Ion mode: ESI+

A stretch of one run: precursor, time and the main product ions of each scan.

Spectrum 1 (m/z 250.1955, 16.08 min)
MZ: [196.9636,191.0652,241.9859,250.1935,121.0713,105.0452,248.2580,137.0475,125.0585,207.1169,153.0650,120.0845,224.0727,137.0582,145.0811,210.1261,203.1027,193.0911,196.9906,182.8914,242.0359,184.2229,208.7813,215.1711,114.8946,229.9610,231.1046,194.8714]
RelativeIntensity: [100,36,31,28,26,25,23,23,20,20,20,18,18,18,18,18,17,15,13,12,12,9,9,9,8,7,7,5]

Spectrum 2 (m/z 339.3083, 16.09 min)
MZ: [245.2162,151.1092,167.0980,307.2005,320.3760,153.1522,83.0855,195.1365,243.2091,177.1305,247.1377,303.3410,127.0798,221.1287,109.0250,219.8966,223.1364,299.1272,324.2097,225.0660,272.9157,303.3010,192.0926,199.1083,234.9791,119.0835,236.8649,313.9313]
RelativeIntensity: [100,92,92,87,85,82,80,77,77,74,74,74,72,72,69,67,67,67,67,64,64,64,62,62,62,59,59,59]

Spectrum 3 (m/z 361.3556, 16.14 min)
MZ: [327.0495,341.0658,127.1514,113.1325,251.0432,255.1455,268.3086,125.0414,170.2012,118.0933,323.3228,91.0539,209.0557,139.0674,187.1453,234.0719,243.0945,293.2836,89.0580,113.1488,226.1213,266.1553,352.8739,240.8870,313.0396,314.0344,344.1804,191.1772]
RelativeIntensity: [100,97,84,68,63,51,44,42,42,41,41,39,39,38,38,38,38,38,35,35,35,35,35,34,34,34,34,33]

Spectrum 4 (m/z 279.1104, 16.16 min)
MZ: [149.0218,219.0583,201.0419,171.0331,173.0505,150.0298,152.0568,125.0147,171.0564,183.0343,121.0365,154.0767,220.0611,121.0260,181.0865,206.1750,108.9467,143.0581,152.1007,105.0483,219.1005,220.0782,128.0585,153.0688,95.0064,133.0184,155.0792,237.1642]
RelativeIntensity: [100,78,39,17,16,12,12,10,10,10,10,9,9,8,8,8,8,7,7,6,6,6,6,6,6,6,6,6]

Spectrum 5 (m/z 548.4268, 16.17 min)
MZ: [305.1341,193.0097,298.3435,306.1401,324.1511,175.1327,357.1391,87.0391,381.0510,284.7064,203.1238,323.1524,261.1706,298.3691,299.3516,211.0215,305.1608,279.1673,400.7965,117.0902,299.3441,399.0671,413.2746,137.1246,395.2744,229.1400,176.1336,511.3578]
RelativeIntensity: [100,91,73,41,34,27,26,22,22,22,21,20,20,20,18,16,16,16,15,15,15,13,13,12,12,12,11,11]

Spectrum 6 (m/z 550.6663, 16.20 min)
MZ: [298.3457,87.0433,381.0513,276.2757,276.2802,298.3702,157.1218,385.1820,299.3443,548.5056,306.1450,511.3440,181.1380,306.1309,323.1407,224.9007,221.1583,347.2801,277.2421,109.1049,227.1815,400.0747,81.0704,193.0103,150.9738,327.0965,548.4052,215.1486]
RelativeIntensity: [100,45,41,38,36,35,34,32,31,24,21,20,19,19,19,18,18,18,17,15,15,15,15,15,14,14,14,14]

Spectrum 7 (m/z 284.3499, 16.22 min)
MZ: [284.3501,279.9044,240.2329,181.0556,211.0636,243.1446,207.1631,204.9810,115.0571,130.1579,152.9533,146.0933,123.1231,127.1092,113.0528,175.0119,226.0776,250.1792,81.0704,239.0776,206.0014,237.2137,257.0785,225.7578]
RelativeIntensity: [100,38,35,25,25,24,22,20,20,20,20,19,18,18,17,17,16,16,15,13,13,8,8,8]

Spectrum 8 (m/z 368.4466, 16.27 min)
MZ: [104.9887,161.1151,209.0424,354.1086,177.1610,227.1261,325.2663,101.0732,309.1327,132.9867,145.1309,217.1201,219.0665,235.2045,191.1814,165.1663,194.9526,259.0655,353.3313,120.0829,195.1258,226.1812,343.2523,139.0493,209.1509,164.1037,219.8648,352.2042]
RelativeIntensity: [100,92,92,92,89,89,89,86,86,83,83,81,81,81,78,75,75,75,75,72,72,72,72,69,69,67,64,64]

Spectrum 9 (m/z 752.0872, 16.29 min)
MZ: [117.0931,87.0447,284.7055,175.1347,357.1514,115.0784,157.1357,374.3767,505.8617,400.8037,308.0597,322.7313,317.2463,108.0999,314.2243,350.9183,526.3900,115.0965,357.2121,375.1650,471.3689,536.1531,329.2708,584.4438,731.2928,752.0834,156.0396,317.1182]
RelativeIntensity: [100,87,70,51,45,31,30,24,24,20,18,18,17,17,17,16,16,16,16,16,16,16,15,15,15,15,15,15]

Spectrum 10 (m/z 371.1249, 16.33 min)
MZ: [368.4239,369.4248,369.2393,268.9585,275.2549,227.1273,246.1544,285.0061,355.0714,369.3789,91.9795,264.0616,285.1586,272.9562,129.0548,165.0935,111.0741,134.0586,265.9805,106.0927,165.9227,183.0985,299.0636,351.8567,213.1817,216.8405,227.9875,183.1192]
RelativeIntensity: [100,97,44,38,37,34,31,31,28,26,26,25,24,23,23,23,22,22,22,21,21,21,21,21,20,20,20,19]

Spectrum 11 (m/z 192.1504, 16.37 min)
MZ: [133.0639,135.0432,107.0507,103.0527,105.0711,134.0650,135.0565,89.0384,108.9053,192.1492,125.0945,80.0468,106.0706,135.0726,149.1230,83.0464,179.8526,119.0685,176.1193,118.0434,133.0979,93.0647,122.0401,98.0959,133.0856,109.0266,79.0528]
RelativeIntensity: [100,82,34,25,24,22,17,15,14,12,9,9,9,9,9,8,8,8,8,8,8,7,7,7,7,6,5]

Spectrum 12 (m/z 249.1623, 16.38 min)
MZ: [241.9881,196.9680,161.0918,196.9925,242.0050,132.0984,159.0601,162.0160,214.0587,224.9053,174.0896,236.8814,247.1618,147.1035,149.1043,178.0750,196.9541,212.1414,232.2020,205.1630,163.0445,223.9787,150.0629,232.1717,152.9193,189.9768,198.7779]
RelativeIntensity: [100,35,33,33,33,31,31,31,31,31,28,25,24,23,23,23,23,23,22,19,18,17,16,13,12,11,6]

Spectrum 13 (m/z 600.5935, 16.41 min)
MZ: [582.5421,282.2770,583.5347,264.2689,300.2859,583.5594,265.2502,582.5170,564.5398,95.0812,283.2637,283.2747,265.1722,252.2601,357.1414,565.5400,270.2819,193.0826,582.5854,303.1597,367.2636,241.2816,495.2480,157.1199,341.3095,150.1360,169.1125,262.1992]
RelativeIntensity: [100,82,54,42,42,40,38,36,33,32,30,29,22,19,19,19,18,18,17,17,17,16,16,16,16,15,15,15]

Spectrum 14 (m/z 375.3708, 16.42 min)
MZ: [202.9565,373.1169,285.0733,341.0594,157.0451,253.2540,279.0880,98.0929,324.9489,325.0344,85.0293,85.0999,85.1070,193.1379,327.0384,94.0419,95.0914,181.1174,193.0337,200.9811,231.1186,271.0576,298.2541,313.0423,97.1023,103.9560,251.1996,275.1153]
RelativeIntensity: [100,95,88,85,83,83,83,73,73,73,71,71,71,71,71,68,68,68,68,66,66,63,63,63,61,61,61,61]

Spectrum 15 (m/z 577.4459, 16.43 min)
MZ: [284.7028,215.1641,357.1420,87.0449,435.3033,175.1310,395.2711,203.1222,412.2838,233.1703,256.1870,443.1163,101.1024,410.1282,261.2116,447.3276,498.3648,221.0945,118.1199,458.1585,313.7388,351.2482,493.3368,227.1653,462.0595,543.3300,115.0571,144.1000]
RelativeIntensity: [100,61,52,49,49,46,42,37,36,35,32,31,29,29,28,24,21,21,20,20,20,20,20,19,19,19,19,19]

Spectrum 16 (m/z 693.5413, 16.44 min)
MZ: [87.0426,313.7331,233.1728,117.0882,284.7052,693.5367,251.1985,115.0762,691.5076,314.7211,470.3292,157.1229,555.3855,354.2565,184.0912,355.1436,285.7173,247.1714,342.7477,311.2573,357.1394,380.7780,671.0187,691.4786,300.2269,459.7688,87.0184,357.7823]
RelativeIntensity: [100,60,60,54,54,39,35,32,31,30,29,28,25,25,24,24,24,22,22,22,22,22,22,21,21,21,20,20]

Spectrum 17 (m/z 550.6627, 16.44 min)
MZ: [298.3455,305.1342,417.1113,297.3354,296.3332,299.3438,383.0606,386.0025,387.1010,299.3655,124.0574,337.2210,381.0648,382.0576,279.8276,194.0176,285.1173,305.2022,331.1067,383.2015,414.1216,451.7327,511.0740,532.3494,206.1135,282.2964,387.1643,177.0918]
RelativeIntensity: [100,38,27,25,23,20,17,17,17,16,16,16,16,16,15,15,15,15,15,15,15,15,15,15,14,14,14,14]

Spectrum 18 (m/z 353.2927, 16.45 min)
MZ: [254.2139,103.0740,131.0799,90.9780,119.0835,89.0638,177.1182,309.0197,105.0389,244.0789,269.2535,293.2390,161.0995,196.1278,317.1945,321.2397,157.0988,163.1305,181.0927,265.1298,111.1112,148.0575,231.1674,245.0412,253.0153,261.0800,320.2637,195.1258]
RelativeIntensity: [100,75,64,62,60,58,56,56,55,53,53,51,49,49,47,47,45,45,45,45,44,44,44,44,44,44,44,42]

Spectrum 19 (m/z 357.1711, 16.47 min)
MZ: [355.1561,355.3167,357.1762,103.0809,355.3727,123.0942,338.3295,276.2133,283.1742,340.0804,142.9355,155.0639,341.0663,133.0873,136.0583,186.0788,196.0464,259.9286,327.0661,247.1305,120.0879,255.0746,309.3104,233.8752,297.1844,339.2227,340.3232,148.9641]
RelativeIntensity: [100,28,28,27,19,17,16,15,15,14,14,13,13,13,13,13,12,12,12,12,12,12,12,11,11,11,11,11]

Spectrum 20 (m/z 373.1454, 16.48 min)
MZ: [253.2130,357.1481,371.1493,327.0431,147.0673,162.0842,315.1693,102.0683,329.9016,93.0691,325.1724,303.9465,308.2532,355.3455,233.1173,257.2086,269.0275,187.0239,281.2532,299.0504,164.9225,190.9127,240.2270,222.0379,301.0657,345.9349,220.9785,285.2052]
RelativeIntensity: [100,43,42,37,37,27,27,25,25,24,24,22,22,22,21,20,20,19,19,19,19,18,18,17,17,17,17,17]

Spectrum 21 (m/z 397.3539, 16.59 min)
MZ: [357.1446,357.1693,222.9741,355.1548,175.0155,395.3345,195.1194,357.1843,395.2332,131.0799,313.9910,189.1085,215.1935,315.0552,93.0691,121.0645,179.0508,307.2300,395.2636,145.0811,356.1589,191.1433,319.1852,81.0800,280.2964,91.0569,336.1172,356.2060]
RelativeIntensity: [100,14,11,10,9,8,8,8,8,7,6,6,6,6,6,6,6,6,6,6,6,5,5,5,5,5,5,5]

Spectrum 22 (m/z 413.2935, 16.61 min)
MZ: [301.1409,357.1489,373.1230,342.1687,302.1396,171.0020,189.0306,411.3193,303.1439,355.1451,319.1467,411.3713,396.1132,173.1174,221.1469,396.1270,340.0239,385.0526,396.0919,411.3381,197.0852,203.1223,317.2709,302.9599,398.1633]
RelativeIntensity: [100,33,18,15,13,12,12,12,9,9,8,8,7,7,6,6,5,5,5,5,5,5,5,5,5]

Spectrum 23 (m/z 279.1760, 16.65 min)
MZ: [149.0222,219.0563,173.0519,150.0284,171.0341,149.0435,201.0461,220.0565,218.0843,105.0436,152.0591,176.1417,121.0309,221.0672,244.9837,219.0892,95.0496,128.0741,170.0255,93.0647,121.0410,266.1128,111.0838,260.2397,168.0750,90.9868,95.0064,145.0221]
RelativeIntensity: [100,47,16,15,13,13,11,7,6,5,5,5,5,5,5,5,5,5,5,4,4,4,4,4,4,4,4,4]

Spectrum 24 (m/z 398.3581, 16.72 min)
MZ: [357.1469,91.0569,359.1562,175.0119,336.3951,158.1039,379.3008,97.1038,271.2215,195.0723,389.6593,395.2545,328.8820,359.2316,396.3814,101.0609,228.9825,358.1762,375.1591,132.9620,157.1372,318.0075,335.2197,357.2237,391.0718]
RelativeIntensity: [100,12,11,9,8,8,8,7,7,7,7,7,6,6,6,6,6,6,6,6,6,6,6,6,6]

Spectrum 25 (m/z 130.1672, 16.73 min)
MZ: [118.9516,121.9648,128.0429,108.9595,121.9758,117.9486,122.0976,123.8903,88.9367,123.1010]
RelativeIntensity: [100,67,52,37,31,28,28,19,15,10]

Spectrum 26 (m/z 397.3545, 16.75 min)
MZ: [357.1440,355.1493,358.1575,155.0983,158.1116,91.0569,225.0545,303.1678,310.3154,359.1562,132.0967,191.9802,357.1977,109.1001,146.1174,170.0435,206.8966,359.1852,362.1593,203.1267,236.1186,357.1745,363.3264,378.1955,391.1021,337.1564,378.2938]
RelativeIntensity: [100,12,10,8,8,7,7,7,7,7,7,7,7,6,6,6,6,6,6,6,6,6,6,6,6,6,6]

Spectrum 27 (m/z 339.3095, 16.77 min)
MZ: [193.0098,121.1033,109.0985,165.0247,93.0691,95.0944,111.0531,150.0442,281.0658,284.8175,139.0927,163.1129,178.1261,191.1052,209.0048,323.1467,337.2351,279.1059,301.0763,294.9823,337.2520,80.9478,259.2035,321.2617,322.1320,252.9520,256.7325,324.2208]
RelativeIntensity: [100,66,59,55,54,54,50,48,46,45,43,41,41,41,41,41,41,39,39,38,38,36,36,36,32,29,29,25]

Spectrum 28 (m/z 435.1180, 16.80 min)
MZ: [98.9831,127.1480,393.2918,123.0511,183.2072,327.0471,239.1451,419.3766,375.1217,116.9940,80.9464,299.9432,169.1902,281.9313,353.3169,431.0574,95.9457,173.0953,270.0504,266.1852,267.0901,354.2181,375.2896,228.0499,393.3182,99.0001,137.0188,335.1608]
RelativeIntensity: [100,27,27,26,25,24,23,22,20,20,19,18,17,17,17,16,15,15,15,15,15,15,15,14,14,14,14,14]

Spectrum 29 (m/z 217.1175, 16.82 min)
MZ: [115.0554,157.0547,157.0278,159.0987,215.0835,125.0945,125.9572,82.0714,110.1419,92.0999,73.9364]
RelativeIntensity: [100,94,85,85,85,82,82,70,30,24,18]

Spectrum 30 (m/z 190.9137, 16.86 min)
MZ: [133.0644,105.0694,103.0543,79.0558,95.0475,89.0377,135.0439,134.0682,133.0857,106.0732,107.0497,122.0360,90.0484,91.0529]
RelativeIntensity: [100,85,11,9,6,5,5,5,4,4,4,4,3,3]

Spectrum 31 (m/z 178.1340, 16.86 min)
MZ: [91.0532,178.1359,119.0485,91.0618,161.0646,120.0778,95.0571,92.0603,151.1149,90.0474,105.0781,83.9318,160.0714,128.0481,159.1431,107.9662,160.0424,121.0595,157.0624,94.1266]
RelativeIntensity: [100,59,40,30,18,17,15,14,14,14,12,12,12,11,11,10,10,8,5,4]

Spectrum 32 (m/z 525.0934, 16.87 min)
MZ: [357.1443,358.1525,190.9022,495.8367,359.1416,523.5882,208.9127,522.5707,387.1281,327.2013,399.1676,495.8129,304.8064,522.6141,321.8161,229.1410,375.1597,190.9174,477.8253,399.8009,509.4031,357.2220,294.9467,373.1218,398.1663,326.8170,357.1158,437.0181]
RelativeIntensity: [100,35,25,18,18,15,14,11,11,10,9,9,8,8,7,7,6,6,6,6,6,5,5,5,5,5,5,5]

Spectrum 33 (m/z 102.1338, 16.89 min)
MZ: [100.0759,102.1364,75.8720,78.0678]
RelativeIntensity: [100,37,6,6]

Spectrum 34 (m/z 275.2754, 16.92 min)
MZ: [140.0678,255.2556,213.0856,273.1653,273.7155,172.1098,188.1435,219.1005,96.0762,175.1050,155.1154,165.0916,214.1259,217.1156,218.0549,255.1896,273.0909,192.0099,141.0730,255.1724,256.2642,107.9662,147.9253,202.1178,86.0572,92.9820,162.0725,173.0973]
RelativeIntensity: [100,27,26,25,25,24,24,24,23,22,21,21,21,21,21,21,21,19,19,19,19,18,18,18,17,17,17,17]

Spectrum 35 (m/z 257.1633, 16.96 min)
MZ: [84.9612,251.9126,209.9128,159.9648,116.9722,172.9922,156.9770,210.8825,132.9610,133.9733,179.0224,233.9022,143.0005,224.9190,235.8916,143.9714,204.9661,174.1058,165.0306,224.8831,110.0680,191.9081,225.9603,235.9517,193.9899,215.9937,102.9813,228.9338]
RelativeIntensity: [100,71,52,45,45,45,44,40,39,38,36,36,34,34,34,33,33,32,30,30,29,29,29,28,27,27,26,26]

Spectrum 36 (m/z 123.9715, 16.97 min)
MZ: [116.9713,101.9499,84.9588,120.9607,102.9562,84.9439,118.9707,74.9368,111.0306,120.9871,121.9690,108.9563,82.0658,84.9700,115.0440,122.0959,100.0263,95.0765,84.9333,117.9403,80.9299,119.9604,92.9466,99.9544,115.9620,110.9580,115.9092,85.9394]
RelativeIntensity: [100,48,26,25,17,16,15,14,12,10,10,10,9,9,9,9,9,8,8,7,7,7,6,6,6,5,5,5]

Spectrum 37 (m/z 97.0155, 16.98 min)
MZ: [97.0171,87.0063,90.9498,72.9603,90.9415,72.9538]
RelativeIntensity: [100,96,76,46,41,25]

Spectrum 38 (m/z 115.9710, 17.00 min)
MZ: [76.9311,72.9328,114.0462,105.0405,74.9335,110.9564,108.9834,111.9584,94.9437,102.9502,79.9222,111.0015,73.9390,94.9765,105.0860,112.8705]
RelativeIntensity: [100,70,61,49,40,40,39,39,37,37,34,31,24,12,12,12]

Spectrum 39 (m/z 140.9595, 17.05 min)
MZ: [119.9506,116.9717,113.9638,131.9736,83.9314,101.9390,136.9521,115.9589,84.9513,117.9380,88.0539,84.9602,84.9305,106.0139,112.0394,118.9399,111.0451,121.9538,132.9514,120.9483,132.0034,108.9611,113.9743,117.9602,125.9641,133.9789,96.9515,101.9508]
RelativeIntensity: [100,94,91,56,52,41,41,39,38,37,36,28,26,24,24,24,22,21,21,21,21,20,20,19,19,19,19,19]

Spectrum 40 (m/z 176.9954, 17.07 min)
MZ: [137.0381,125.0028,149.9842,118.9449,165.9913,132.9998,132.9584,151.9855,105.0593,148.9903,163.0054,166.0075,119.0668,88.9656,108.9579,139.0421,102.9440,136.9651,141.9617,133.9984,113.9628,135.9476,158.9906,88.9511,117.9453,127.9615,153.9356,159.9649]
RelativeIntensity: [100,63,60,46,42,33,28,28,27,26,26,26,25,24,22,22,21,21,21,20,20,20,20,19,19,19,19,19]

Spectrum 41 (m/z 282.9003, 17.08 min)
MZ: [259.8952,249.9080,224.8925,224.8771,236.8734,254.8900,153.9530,237.8770,206.8826,251.9075,231.8919,236.8989,215.8890,253.8808,138.0367,208.9016,278.9260,278.8988,187.2396,258.8961,186.0099,191.2470,204.9810,191.8784,220.8715,228.8875,148.9623,149.9823]
RelativeIntensity: [100,88,80,70,65,60,46,45,44,37,35,35,34,33,27,25,24,24,23,23,22,22,22,21,21,21,20,20]

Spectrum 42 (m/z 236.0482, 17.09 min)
MZ: [176.9842,125.0012,153.9553,148.9801,205.8762,194.9868,125.9589,136.9521,83.9304,219.1889,170.1313,225.9010,179.0733,219.8807,113.0560,125.0192,128.9522,231.9478,129.9711,159.9727,165.0188,168.9792,175.0119,177.9860,139.0187,145.9990,155.9765,218.0255]
RelativeIntensity: [100,32,28,25,24,21,21,18,14,14,14,14,13,13,13,13,13,13,12,12,12,12,12,12,11,11,11,11]

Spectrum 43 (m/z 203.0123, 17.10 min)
MZ: [159.9713,154.9641,148.9875,136.9502,131.9719,176.9818,150.9866,180.9753,149.9748,116.9649,132.9646,133.9747,177.9816,177.9745,135.9547,130.9671,90.9488,179.9840,178.9807,120.9618,150.9982,148.9738,129.0652,133.9948,149.9635,165.9798,100.9470,141.9562]
RelativeIntensity: [100,86,84,80,69,58,58,45,44,42,42,42,41,40,35,34,34,34,33,30,29,27,26,24,24,24,23,23]

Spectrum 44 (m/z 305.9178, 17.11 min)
MZ: [282.8830,226.8901,254.8882,253.8786,213.8846,215.8947,197.8825,113.0642,284.8810,264.8759,230.8626,214.8863,248.9037,258.8758,200.8987,281.8756,228.8907,271.9001,281.9090,225.8820,136.0475,235.8828,145.9749,236.8788,296.1429,200.8727,119.9722,180.0004]
RelativeIntensity: [100,83,62,61,33,30,28,23,23,23,21,20,20,18,17,17,17,17,16,16,15,15,14,14,14,13,12,12]

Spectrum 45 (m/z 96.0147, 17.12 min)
MZ: [90.9473,93.4476,72.8975]
RelativeIntensity: [100,29,25]

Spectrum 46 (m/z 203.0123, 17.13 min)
MZ: [132.9941,131.9747,136.9503,148.9641,84.9586,148.9668,154.9641,133.9687,159.9725,114.9813,160.9724,177.9814,125.9572,149.9924,134.9780,101.9646,117.9562,131.0011,182.0518,119.9705,115.9768,163.9586,198.0254,90.9459,99.9467,100.9639,128.9504,141.8267]
RelativeIntensity: [100,87,84,75,62,58,55,52,52,44,38,38,37,35,34,32,31,25,24,22,21,21,21,20,20,20,20,20]

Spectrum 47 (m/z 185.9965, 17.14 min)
MZ: [148.9602,132.9646,116.9698,131.9722,84.9581,108.9575,114.9571,180.9753,118.9409,118.9699,126.9668,179.9881,106.9396,163.9625,125.9589,141.9599,115.9633,89.9399,162.0082,90.9488,149.9542,130.9853,154.9629,141.0730,143.9769,150.9568,129.9502,132.9937]
RelativeIntensity: [100,75,52,31,22,22,21,20,18,18,15,13,12,12,11,11,11,11,11,10,10,10,10,10,10,9,9,9]

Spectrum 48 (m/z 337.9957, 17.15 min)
MZ: [226.8910,272.8567,215.9028,272.8460,218.8615,298.8698,274.8462,254.8882,294.9716,253.8782,216.8646,198.8468,214.8820,252.8713,236.8826,313.8730,296.9276,180.8837,218.8876,270.9164,277.9048,323.8763,295.8674,202.8693,232.9023,260.8846,264.9504,197.1582]
RelativeIntensity: [100,88,80,78,63,58,51,48,46,36,34,30,28,28,27,25,24,20,20,20,20,20,19,17,17,16,16,16]

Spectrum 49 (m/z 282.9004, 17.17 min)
MZ: [231.8965,259.8865,249.9011,249.9066,249.9120,254.8857,136.9512,226.8988,226.9095,235.8821,215.9051,205.0131,259.9149,248.8848,260.9214,214.8894,227.8927,233.8986,225.8830,149.0233,234.8824,180.8867,243.8948,210.8852,155.9994,184.9300,206.8658,221.0581]
RelativeIntensity: [100,62,44,43,42,42,39,35,33,31,30,29,29,25,25,23,22,22,21,20,19,18,18,17,17,17,17,17]

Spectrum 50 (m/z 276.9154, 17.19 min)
MZ: [176.9838,194.9948,202.9997,136.9515,236.0350,153.9571,158.9715,177.9809,199.9990,204.0095,149.0249,130.9785,158.9794,148.9892,203.0206,197.0117,132.9928,174.9888,203.0132,195.9996,163.9798,204.0001,135.9465,215.8997,238.0506,200.0163,219.0552]
RelativeIntensity: [100,16,16,13,12,11,9,9,8,7,7,6,6,6,6,6,6,5,5,5,5,5,4,4,4,3,3]

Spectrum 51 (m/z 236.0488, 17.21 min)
MZ: [176.9834,194.9950,177.9834,148.9876,158.9674,158.9722,162.9674,136.9530,132.9947,135.9449,118.9390,193.0167,219.0235,219.0376,125.0062,153.9532,172.0128,135.9904,226.8965,149.0013,178.9873,179.0733,210.9769,220.0305,90.9488,114.9848,129.9729,141.9617]
RelativeIntensity: [100,29,22,13,12,12,11,10,10,9,9,8,8,8,7,7,7,7,6,6,6,5,5,5,5,5,5,5]
